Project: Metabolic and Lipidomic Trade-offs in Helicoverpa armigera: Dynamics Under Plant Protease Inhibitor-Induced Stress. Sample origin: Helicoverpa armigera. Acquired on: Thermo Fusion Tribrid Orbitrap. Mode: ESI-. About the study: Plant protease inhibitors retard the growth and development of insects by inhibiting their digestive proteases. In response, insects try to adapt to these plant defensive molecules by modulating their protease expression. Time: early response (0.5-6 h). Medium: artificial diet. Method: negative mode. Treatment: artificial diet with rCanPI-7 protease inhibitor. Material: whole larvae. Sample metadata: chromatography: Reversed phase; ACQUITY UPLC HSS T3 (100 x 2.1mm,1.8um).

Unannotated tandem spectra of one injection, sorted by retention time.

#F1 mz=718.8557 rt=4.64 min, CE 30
#Ion m/z	I(rel)
75.9912	90
79.9040	99
118.8867	101
164.9948	104
174.9561	667
221.1877	96
242.9435	999
262.9575	118
310.9323	274
406.7023	108

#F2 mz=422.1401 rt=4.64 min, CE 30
#Ion m/z	I(rel)
99.9256	801
100.9334	999
116.9282	239
144.9231	144
245.1367	71
295.0789	71
315.1411	68
341.1218	84
359.1310	84
377.1429	218

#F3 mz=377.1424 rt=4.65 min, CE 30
#Ion m/z	I(rel)
76.9627	150
99.9253	458
100.0000	127
100.9334	269
104.9536	721
112.9853	209
116.9284	999
132.8965	135
293.1884	157
313.7038	141

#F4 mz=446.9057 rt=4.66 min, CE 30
#Ion m/z	I(rel)
146.9609	41
174.9559	999
242.9436	72

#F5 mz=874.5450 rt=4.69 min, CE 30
#Ion m/z	I(rel)
148.8094	254
148.8162	483
148.8230	511
148.8296	999
148.8374	761
148.8438	570
148.8505	458
148.8576	339
293.2120	826
295.2275	757

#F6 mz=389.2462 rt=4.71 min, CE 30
#Ion m/z	I(rel)
75.1565	201
125.2980	201
163.9214	232
173.4842	999
173.4934	498
206.8964	206
263.9555	257

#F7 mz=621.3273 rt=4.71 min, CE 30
#Ion m/z	I(rel)
78.9589	175
83.8777	56
151.0399	999
170.0463	55
254.7217	59
357.0886	397
365.0768	58
455.4399	61
493.3056	59
621.3348	258

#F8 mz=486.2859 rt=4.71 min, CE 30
#Ion m/z	I(rel)
82.1095	22
83.0304	20
119.1001	27
193.0462	26
222.1573	20
472.6940	26
476.1167	25
486.2861	999

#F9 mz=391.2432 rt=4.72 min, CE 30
#Ion m/z	I(rel)
102.9564	325
148.8205	271
148.8264	282
148.8325	941
148.8389	352
148.8444	343
148.8502	279
186.9292	739
186.9387	999
254.9264	524

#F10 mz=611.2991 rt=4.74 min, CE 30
#Ion m/z	I(rel)
140.9081	708
354.1853	812
406.4973	933
407.1746	999
550.6777	664

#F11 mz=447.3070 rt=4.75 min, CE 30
#Ion m/z	I(rel)
146.9609	83
174.9559	999
242.9432	52
255.2336	30
408.3913	21

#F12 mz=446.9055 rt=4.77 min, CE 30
#Ion m/z	I(rel)
146.9610	84
174.9559	999
242.9436	82
